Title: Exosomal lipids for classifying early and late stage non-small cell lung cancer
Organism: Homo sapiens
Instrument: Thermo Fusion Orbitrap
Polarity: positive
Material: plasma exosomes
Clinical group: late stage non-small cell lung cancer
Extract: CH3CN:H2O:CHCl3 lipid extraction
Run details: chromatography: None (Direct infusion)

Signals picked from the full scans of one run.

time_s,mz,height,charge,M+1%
63,1058.932,3.6e4,-,-
69,904.832,4.4e4,-,-
69,777.123,3.8e4,-,-
74,874.786,4.1e5,-,-
74,810.601,4.0e5,-,-
79,685.415,1.3e5,1,53
79,711.548,1.3e5,1,62
79,822.482,9.9e4,-,-
85,687.548,5.8e5,1,51
85,376.298,1.9e5,-,-
85,895.715,1.2e5,1,60
85,696.607,1.1e5,-,-
90,689.563,7.2e4,-,-
90,514.875,6.4e4,-,-
90,582.863,6.4e4,-,-
90,676.864,4.7e4,-,-
90,650.850,4.0e4,-,-
95,446.888,7.5e4,-,-
95,242.925,6.2e4,-,-
95,368.883,5.2e4,-,-
95,898.734,3.7e4,-,-
95,356.069,3.2e4,-,-
101,810.601,5.0e5,-,-
101,274.274,4.8e4,-,-
101,921.731,4.8e4,-,-
101,919.715,3.7e4,-,-
101,635.786,3.3e4,-,-
117,300.202,5.5e5,-,-
117,902.817,1.2e5,-,-
117,424.282,8.4e4,-,-
117,893.700,7.8e4,-,-
117,904.832,5.3e4,-,-
128,1216.750,9.8e4,-,-
128,897.731,6.6e4,-,-
128,823.485,6.1e4,-,-
128,905.757,4.7e4,-,-
133,701.410,3.3e5,1,45
133,761.589,2.5e5,-,-
133,722.681,1.1e5,1,42
133,173.450,1.0e5,-,-
133,689.555,7.0e4,-,-
133,411.431,5.7e4,-,-
133,360.238,5.3e4,-,-
139,195.102,1.8e6,1,11
139,244.263,1.2e6,1,14
139,300.202,8.2e5,-,-
139,327.201,6.9e5,1,15
139,692.480,3.2e5,1,44
139,251.164,1.7e5,-,-
139,902.816,1.5e5,-,-
139,415.254,1.1e5,-,-
139,304.285,1.0e5,-,-
139,309.206,9.1e4,-,-
139,384.223,8.5e4,-,-
139,430.265,7.3e4,-,-
139,317.209,7.2e4,-,-
139,189.164,7.0e4,-,-
139,207.138,7.0e4,-,-
139,369.384,7.0e4,-,-
139,359.256,6.7e4,-,-
139,177.091,6.6e4,-,-
139,282.191,6.3e4,-,-
139,237.185,6.1e4,-,-
139,223.096,6.0e4,-,-
139,293.211,5.9e4,-,-
139,167.070,5.7e4,-,-
139,332.316,5.6e4,-,-
139,518.317,5.2e4,-,-
139,1330.068,5.1e4,-,-
139,220.182,5.0e4,-,-
144,193.122,3.2e6,1,12
144,221.154,1.8e6,1,12
144,209.117,6.5e5,-,-
144,249.185,6.0e5,1,13
144,255.159,5.3e5,1,13
144,179.107,4.9e5,-,-
144,272.295,4.3e5,1,14
144,220.178,3.7e5,-,-
144,277.216,3.4e5,-,-
144,283.190,3.3e5,-,-
144,349.178,3.3e5,1,23
144,217.159,3.1e5,-,-
144,389.257,3.0e5,-,-
144,331.224,2.9e5,1,18
144,239.128,2.9e5,-,-
144,345.231,2.8e5,-,-
144,223.133,2.6e5,-,-
144,477.310,2.5e5,-,-
144,736.543,2.5e5,1,55
144,299.185,2.3e5,-,-
144,271.154,2.2e5,-,-
144,333.204,2.2e5,-,-
144,608.385,2.1e5,-,-
144,207.174,2.0e5,-,-
144,269.138,1.8e5,-,-
144,521.336,1.8e5,-,-
144,303.193,1.7e5,-,-
144,237.148,1.6e5,-,-
144,265.180,1.6e5,-,-
144,191.107,1.6e5,-,-
144,269.175,1.5e5,-,-
144,267.195,1.4e5,-,-
144,285.170,1.3e5,-,-
144,253.180,1.3e5,-,-
144,279.232,1.3e5,-,-
144,281.211,1.2e5,-,-
144,253.143,1.2e5,-,-
144,233.154,1.2e5,-,-
144,313.201,1.1e5,-,-
144,328.248,1.1e5,-,-
144,225.149,1.1e5,-,-
144,291.136,1.1e5,-,-
144,295.190,1.1e5,-,-
144,279.195,1.0e5,-,-
144,272.258,1.0e5,-,-
144,197.117,9.9e4,-,-
144,275.162,9.8e4,-,-
144,548.504,9.6e4,-,-
144,263.164,8.8e4,-,-
144,327.217,8.2e4,-,-
144,227.128,8.1e4,-,-
144,384.311,7.7e4,-,-
144,247.169,7.6e4,-,-
144,203.143,7.6e4,-,-
144,652.412,7.6e4,-,-
144,211.133,7.5e4,-,-
144,474.291,7.4e4,-,-
144,236.177,7.3e4,-,-
144,309.242,7.0e4,-,-
144,583.470,6.9e4,-,-
144,295.227,6.9e4,-,-
144,256.263,6.4e4,-,-
144,517.305,5.8e4,-,-
144,342.212,5.8e4,-,-
144,652.500,5.3e4,-,-
144,271.274,5.0e4,-,-
144,562.343,4.2e4,-,-
161,189.070,3.8e3,-,-
161,205.092,2.1e3,-,-
161,219.080,6.1e2,-,-
161,206.109,5.6e2,-,-
161,202.072,4.7e2,-,-
161,202.085,4.3e2,-,-
167,202.078,5.7e5,-,-
167,205.101,2.4e3,-,-
167,216.081,6.4e2,-,-
167,178.078,3.8e2,-,-
172,202.078,5.8e5,-,-
172,190.065,7.9e2,-,-
172,218.073,4.9e2,-,-
172,203.088,3.2e2,-,-
178,192.093,9.1e2,-,-
178,190.073,7.3e2,-,-
178,202.047,4.6e2,-,-
184,202.078,5.8e5,-,-
184,200.062,1.2e3,-,-
201,694.496,9.9e4,-,-
201,356.280,4.8e4,-,-
207,344.228,1.6e6,1,15
207,388.254,1.1e6,1,16
207,300.202,9.8e5,1,11
207,432.280,8.4e5,1,19
207,687.548,7.4e5,1,51
207,327.201,5.4e5,-,-
207,874.786,4.9e5,-,-
207,685.415,3.3e5,1,42
207,701.410,3.1e5,1,46
207,283.175,2.8e5,-,-
207,548.504,2.5e5,1,38
207,371.228,2.3e5,-,-
207,376.298,2.0e5,1,22
207,711.548,1.9e5,1,45
207,472.275,1.9e5,-,-
207,560.328,1.8e5,-,-
207,516.302,1.6e5,-,-
207,428.249,1.4e5,-,-
207,902.817,1.4e5,-,-
207,822.482,1.3e5,1,53
207,895.715,1.3e5,-,-
207,173.450,1.2e5,-,-
207,696.607,1.2e5,-,-
207,368.425,1.1e5,-,-
207,599.444,1.0e5,-,-
207,384.223,9.6e4,-,-
207,277.216,9.0e4,-,-
207,893.700,8.6e4,-,-
207,569.433,8.1e4,-,-
207,367.196,7.4e4,-,-
207,904.831,6.1e4,-,-
207,222.157,6.1e4,-,-
207,555.354,5.9e4,-,-
207,1215.747,5.6e4,-,-
207,240.152,5.2e4,-,-
207,267.195,5.1e4,-,-
207,205.159,5.1e4,-,-
207,269.175,5.1e4,-,-
207,397.230,5.0e4,-,-
207,267.159,5.0e4,-,-
207,558.857,4.7e4,-,-
207,430.265,4.5e4,-,-
207,737.167,4.5e4,-,-
207,269.138,4.5e4,-,-
207,207.138,4.4e4,-,-
207,369.199,4.3e4,-,-
207,340.197,4.3e4,-,-
207,505.174,4.3e4,-,-
207,564.447,4.2e4,-,-
207,414.321,3.7e4,-,-
207,770.606,3.5e4,-,-
207,582.458,3.5e4,-,-
212,529.462,7.5e5,1,35
212,578.514,2.4e5,-,-
212,473.399,1.5e5,-,-
212,583.470,1.2e5,-,-
212,564.499,1.2e5,-,-
212,569.454,1.1e5,-,-
212,236.177,1.1e5,-,-
212,349.178,9.8e4,-,-
212,593.489,9.8e4,-,-
212,582.465,7.1e4,-,-
212,301.211,6.4e4,-,-
212,582.863,6.4e4,-,-
212,329.243,6.3e4,-,-
212,1216.153,5.4e4,-,-
212,279.232,5.3e4,-,-
212,601.192,5.3e4,-,-
212,281.211,4.6e4,-,-
212,1216.011,4.2e4,-,-
212,181.122,3.9e4,-,-
212,650.850,3.3e4,-,-
217,161.096,1.5e5,-,-
217,689.563,8.8e4,-,-
217,446.888,6.7e4,-,-
217,515.891,5.8e4,-,-
217,583.879,5.5e4,-,-
217,242.925,5.4e4,-,-
217,709.136,5.4e4,-,-
217,253.180,5.0e4,-,-
217,514.875,4.8e4,-,-
217,204.084,3.7e4,-,-
217,644.625,3.6e4,-,-
217,1216.190,3.6e4,-,-
217,257.247,3.4e4,-,-
217,374.238,3.3e4,-,-
223,333.204,6.9e4,-,-
223,217.107,6.1e4,-,-
223,894.703,5.8e4,-,-
223,898.734,5.5e4,-,-
223,446.123,5.2e4,-,-
223,282.191,4.8e4,-,-
223,291.136,4.7e4,-,-
223,195.138,4.5e4,-,-
223,281.175,3.9e4,-,-
223,203.143,3.8e4,-,-
223,356.069,3.6e4,-,-
223,844.739,3.5e4,-,-
228,810.601,4.9e5,-,-
228,761.588,2.9e5,-,-
228,900.802,1.9e5,-,-
228,850.786,1.4e5,-,-
228,789.620,6.8e4,-,-
228,445.288,5.7e4,-,-
228,474.291,5.3e4,-,-
228,1196.825,4.5e4,-,-
228,759.587,4.2e4,-,-
228,503.377,4.0e4,-,-
228,360.238,3.9e4,-,-
228,835.604,3.7e4,-,-
228,729.591,3.7e4,-,-
228,795.609,3.2e4,-,-
234,881.756,7.6e4,-,-
234,663.548,4.1e4,-,-
239,689.555,7.6e4,-,-
239,697.611,5.0e4,-,-
239,369.384,3.8e4,-,-
239,448.350,3.8e4,-,-
239,1315.203,3.5e4,-,-
239,799.669,3.0e4,-,-
244,896.719,7.8e4,-,-
244,303.193,6.4e4,-,-
244,353.209,6.3e4,-,-
244,1216.048,6.1e4,-,-
244,512.504,5.4e4,-,-
244,686.200,5.4e4,-,-
244,258.170,4.4e4,-,-
244,919.715,4.3e4,-,-
244,692.480,3.9e4,-,-
244,310.310,3.9e4,-,-
244,757.557,3.8e4,-,-
244,282.279,3.7e4,-,-
244,865.668,3.3e4,-,-
244,907.772,3.2e4,-,-
244,685.532,3.2e4,-,-
244,337.308,3.0e4,-,-
244,925.805,2.8e4,-,-
250,424.282,1.2e5,-,-
250,897.731,8.2e4,-,-
250,689.546,5.7e4,-,-
250,703.416,4.3e4,-,-
250,742.575,3.2e4,-,-
261,242.925,4.6e4,-,-
266,902.817,1.5e5,-,-
266,465.143,3.1e4,-,-
271,446.123,4.8e4,-,-
282,234.134,3.2e4,-,-
282,436.309,3.0e4,-,-
287,651.866,5.1e4,-,-
287,695.499,4.0e4,-,-
287,269.267,3.5e4,-,-
287,313.971,3.1e4,-,-
287,227.128,2.8e4,-,-
293,332.331,3.9e4,-,-
293,459.416,3.0e4,-,-
293,698.255,2.8e4,-,-
298,668.870,4.4e4,-,-
298,533.205,4.1e4,-,-
298,381.298,3.3e4,-,-
298,404.915,2.9e4,-,-
298,682.806,2.7e4,-,-
298,214.253,2.7e4,-,-
304,635.879,5.0e4,-,-
304,431.917,4.8e4,-,-
304,422.882,3.9e4,-,-
304,744.852,3.1e4,-,-
309,587.549,4.3e4,-,-
309,369.384,3.9e4,-,-
309,1057.928,3.7e4,-,-
309,256.263,3.7e4,-,-
314,904.832,4.7e4,-,-
320,850.786,1.3e5,-,-
320,1329.065,3.4e4,-,-
320,551.381,3.1e4,-,-
320,594.601,3.1e4,-,-
320,738.550,3.0e4,-,-
320,792.590,3.0e4,-,-
325,874.786,4.6e5,-,-
325,300.202,3.7e5,-,-
325,900.802,1.6e5,-,-
325,796.621,4.5e4,-,-
325,832.583,3.7e4,-,-
325,611.767,3.5e4,-,-
325,301.329,3.2e4,-,-
325,729.591,3.1e4,-,-
325,218.139,3.0e4,-,-
331,540.535,4.4e4,-,-
331,371.358,3.6e4,-,-
336,844.739,3.6e4,-,-
341,694.832,5.1e4,-,-
341,550.218,4.5e4,-,-
341,855.741,3.3e4,-,-
347,313.971,2.9e4,-,-
352,626.844,6.5e4,-,-
352,600.882,4.5e4,-,-
352,737.167,4.2e4,-,-
352,423.275,4.1e4,-,-
352,629.862,3.9e4,-,-
363,446.123,4.7e4,-,-
363,360.238,3.0e4,-,-
368,850.786,1.1e5,-,-
368,440.410,4.5e4,-,-
368,1215.746,3.9e4,-,-
368,1334.020,3.1e4,-,-
368,698.255,2.9e4,-,-
374,881.757,1.0e5,-,-
374,217.180,4.1e4,-,-
374,432.238,4.0e4,-,-
374,268.191,4.0e4,-,-
374,1321.162,4.0e4,-,-
374,371.358,4.0e4,-,-
374,1315.203,3.6e4,-,-
374,605.585,3.4e4,-,-
374,669.558,3.4e4,-,-
374,253.143,3.3e4,-,-
374,181.122,3.0e4,-,-
374,769.594,3.0e4,-,-
379,300.202,4.0e5,-,-
379,204.093,4.1e4,-,-
379,759.638,4.1e4,-,-
379,332.331,4.0e4,-,-
379,587.549,3.8e4,-,-
379,287.222,3.4e4,-,-
379,582.416,3.0e4,-,-
379,270.170,2.9e4,-,-
384,353.209,3.6e4,-,-
395,854.584,3.3e4,-,-
401,760.219,3.8e4,-,-
401,786.657,3.0e4,-,-
406,811.561,3.4e4,-,-
406,757.557,3.2e4,-,-
411,902.817,1.4e5,-,-
411,1320.158,3.7e4,-,-
411,296.295,3.6e4,-,-
411,906.760,3.6e4,-,-
411,697.611,3.4e4,-,-
411,742.575,3.2e4,-,-
417,905.836,5.4e4,-,-
417,907.773,4.9e4,-,-
417,606.370,4.3e4,-,-
417,356.069,4.3e4,-,-
417,922.786,4.2e4,-,-
